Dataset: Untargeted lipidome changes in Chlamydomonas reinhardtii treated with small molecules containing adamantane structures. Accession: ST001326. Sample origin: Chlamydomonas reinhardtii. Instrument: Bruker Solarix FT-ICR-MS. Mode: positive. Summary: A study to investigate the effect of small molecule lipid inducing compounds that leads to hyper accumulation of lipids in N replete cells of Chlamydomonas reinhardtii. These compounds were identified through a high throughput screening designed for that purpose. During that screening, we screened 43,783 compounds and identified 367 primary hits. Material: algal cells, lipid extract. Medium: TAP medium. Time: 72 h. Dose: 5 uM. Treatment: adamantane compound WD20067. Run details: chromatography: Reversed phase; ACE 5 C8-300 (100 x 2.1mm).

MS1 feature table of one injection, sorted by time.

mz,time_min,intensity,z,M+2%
722.388,15.09,1.9e6,-,-
1932.144,15.10,5.3e6,-,-
766.448,15.10,2.6e6,1,-
722.428,15.10,2.4e6,1,-
722.461,15.13,3.4e6,-,-
678.375,15.13,1.9e6,1,-
634.415,15.14,3.0e6,-,-
678.462,15.16,2.0e6,-,-
634.394,15.19,2.8e6,-,-
1923.847,15.20,3.0e6,-,-
1944.723,15.26,3.0e6,-,-
1932.165,15.38,5.2e6,-,-
1936.310,15.40,5.9e6,-,-
1928.010,15.45,4.2e6,-,-
1944.736,15.45,3.0e6,-,-
647.414,15.50,1.9e6,-,-
1932.138,15.51,5.2e6,-,-
1944.753,15.63,3.0e6,-,-
647.434,15.64,2.8e6,-,-
646.964,15.64,2.2e6,-,-
647.900,15.64,2.2e6,-,-
647.849,15.66,2.2e6,-,-
646.913,15.66,2.1e6,-,-
1928.020,15.69,4.2e6,-,-
1923.884,15.70,3.0e6,-,-
647.406,15.70,2.1e6,-,-
1936.352,15.71,5.7e6,-,-
1944.762,15.86,3.0e6,-,-
647.949,15.97,2.3e6,-,-
648.422,15.97,2.0e6,-,-
647.993,16.01,2.1e6,-,-
1944.737,16.07,3.0e6,-,-
1923.867,16.07,2.9e6,-,-
1940.524,16.08,4.7e6,-,-
648.019,16.11,2.0e6,-,-
647.523,16.14,2.1e6,-,-
647.468,16.20,2.0e6,-,-
1944.748,16.23,2.9e6,-,-
647.987,16.25,2.1e6,-,-
1932.171,16.28,5.2e6,-,-
647.930,16.34,2.2e6,-,-
1923.839,16.36,3.1e6,-,-
1940.499,16.40,4.9e6,-,-
1944.709,16.40,2.9e6,-,-
593.264,16.41,5.5e6,1,22
593.246,16.42,8.1e6,1,-
593.197,16.42,6.3e6,1,-
1185.428,16.42,6.1e6,1,43
296.619,16.42,3.8e6,2,-
1185.228,16.42,3.2e6,1,35
1928.014,16.47,4.4e6,-,-
1923.878,16.49,3.1e6,-,-
1940.539,16.53,4.7e6,-,-
647.982,16.62,2.1e6,-,-
647.512,16.64,1.8e6,-,-
1936.313,16.71,5.9e6,-,-
1932.138,16.71,5.4e6,-,-
1923.844,16.71,3.1e6,-,-
1944.720,16.74,3.0e6,-,-
1940.532,16.77,4.9e6,-,-
648.019,16.87,2.5e6,-,-
647.551,16.87,2.0e6,-,-
1932.156,16.88,5.3e6,-,-
647.600,16.88,1.9e6,-,-
648.504,16.92,2.0e6,-,-
1932.194,16.99,5.2e6,-,-
1944.771,17.10,2.9e6,-,-
647.930,17.13,2.2e6,-,-
647.461,17.13,1.9e6,-,-
1936.354,17.14,5.9e6,-,-
1923.902,17.15,3.1e6,-,-
648.466,17.25,2.0e6,-,-
647.529,17.25,2.0e6,-,-
648.064,17.29,2.3e6,-,-
1944.814,17.34,3.0e6,-,-
1932.243,17.35,5.2e6,-,-
1936.418,17.36,5.7e6,-,-
1940.610,17.36,4.6e6,-,-
1923.934,17.39,2.9e6,-,-
647.834,17.46,2.3e6,-,-
1932.208,17.48,5.3e6,-,-
647.810,17.50,2.4e6,-,-
648.275,17.56,2.0e6,-,-
647.771,17.64,2.2e6,-,-
1936.418,17.66,5.8e6,-,-
647.941,17.66,2.0e6,-,-
647.827,17.67,1.9e6,-,-
1932.195,17.70,5.2e6,-,-
1944.770,17.70,3.0e6,-,-
648.326,17.71,2.3e6,-,-
1928.040,17.74,4.3e6,-,-
1923.901,17.74,3.1e6,-,-
1940.610,17.78,4.6e6,-,-
1928.087,17.80,4.3e6,-,-
647.838,17.81,2.5e6,-,-
1944.821,17.88,3.0e6,-,-
647.919,17.89,2.1e6,-,-
1932.243,17.90,5.2e6,-,-
567.377,17.94,2.2e6,-,-
648.085,17.96,2.8e6,-,-
567.392,17.96,2.1e6,1,-
647.618,17.96,2.1e6,-,-
648.095,17.99,2.6e6,-,-
648.561,17.99,2.0e6,-,-
1944.786,18.02,3.0e6,-,-
647.998,18.08,2.5e6,-,-
583.386,18.08,2.4e6,-,-
601.413,18.09,6.2e6,1,-
300.693,18.09,4.6e6,2,-
602.398,18.09,4.2e6,-,-
583.369,18.09,2.1e6,-,-
601.344,18.10,7.3e6,1,-
650.429,18.11,2.0e6,1,-
762.468,18.24,2.2e6,1,-
648.072,18.27,2.4e6,-,-
1928.060,18.29,4.3e6,-,-
648.627,18.29,1.9e6,-,-
647.977,18.38,1.9e6,-,-
601.373,18.40,3.8e6,-,-
647.990,18.40,2.7e6,-,-
647.523,18.40,1.9e6,-,-
1936.432,18.43,5.8e6,-,-
1940.624,18.45,4.7e6,-,-
1944.835,18.47,3.0e6,-,-
1932.259,18.55,5.2e6,-,-
647.956,18.56,2.7e6,-,-
647.485,18.56,2.1e6,-,-
648.425,18.56,2.1e6,-,-
1923.966,18.57,3.0e6,-,-
647.469,18.65,1.9e6,-,-
647.936,18.66,2.7e6,2,-
648.402,18.66,1.8e6,-,-
647.974,18.67,2.8e6,-,-
1928.103,18.68,4.3e6,-,-
647.947,18.71,2.1e6,-,-
1932.252,18.88,5.2e6,-,-
1928.096,18.88,4.4e6,-,-
1944.825,18.92,3.0e6,-,-
1936.427,18.93,5.9e6,-,-
1940.618,18.96,4.6e6,-,-
647.868,18.98,2.7e6,-,-
647.403,18.99,2.2e6,-,-
647.876,19.00,3.0e6,-,-
1923.960,19.13,3.0e6,-,-
1932.255,19.17,5.1e6,-,-
647.829,19.17,2.3e6,2,-
648.296,19.17,2.0e6,-,-
585.402,19.19,2.4e6,-,-
585.385,19.20,2.2e6,1,-
1944.857,19.21,2.9e6,-,-
1932.278,19.23,5.2e6,-,-
1923.982,19.23,3.2e6,-,-
1936.451,19.27,5.6e6,-,-
777.451,19.27,2.1e6,-,-
776.447,19.30,4.6e6,-,-
776.482,19.31,5.8e6,1,21
776.395,19.31,3.7e6,1,-
776.510,19.31,3.5e6,1,-
388.233,19.31,2.0e6,-,-
601.344,19.32,1.8e6,1,-
734.415,19.34,6.7e6,-,-
734.339,19.35,4.1e6,1,-
735.409,19.37,3.0e6,-,-
367.201,19.37,2.5e6,2,-
1936.421,19.38,5.6e6,-,-
734.383,19.38,5.3e6,1,-
734.441,19.38,3.6e6,1,-
601.395,19.38,2.9e6,1,-
648.194,19.38,2.0e6,-,-
1932.246,19.40,5.1e6,-,-
1923.951,19.41,3.1e6,-,-
1940.642,19.53,4.9e6,-,-
1928.120,19.53,4.3e6,-,-
1944.853,19.58,2.9e6,-,-
1932.276,19.63,5.4e6,-,-
1923.981,19.63,3.0e6,-,-
1944.865,19.70,3.0e6,-,-
647.397,19.70,2.0e6,-,-
648.332,19.70,2.0e6,-,-
647.370,19.75,2.3e6,-,-
740.487,19.95,3.2e6,-,-
740.452,20.00,2.5e6,-,-
740.476,20.01,2.9e6,-,-
740.487,20.04,2.5e6,-,-
628.390,20.04,2.0e6,-,-
778.498,20.05,4.3e6,-,-
628.444,20.05,4.0e6,1,22
778.462,20.05,3.1e6,-,-
628.422,20.05,2.7e6,1,-
778.410,20.05,2.5e6,1,-
779.502,20.09,2.2e6,1,-
1932.289,20.10,5.4e6,-,-
1923.995,20.14,3.0e6,-,-
552.387,20.16,2.6e6,-,-
1940.655,20.22,4.8e6,-,-
552.402,20.22,3.5e6,-,-
551.356,20.23,3.4e6,1,14
569.407,20.23,2.5e6,1,-
569.391,20.23,2.0e6,-,-
1154.782,20.23,1.8e6,1,52
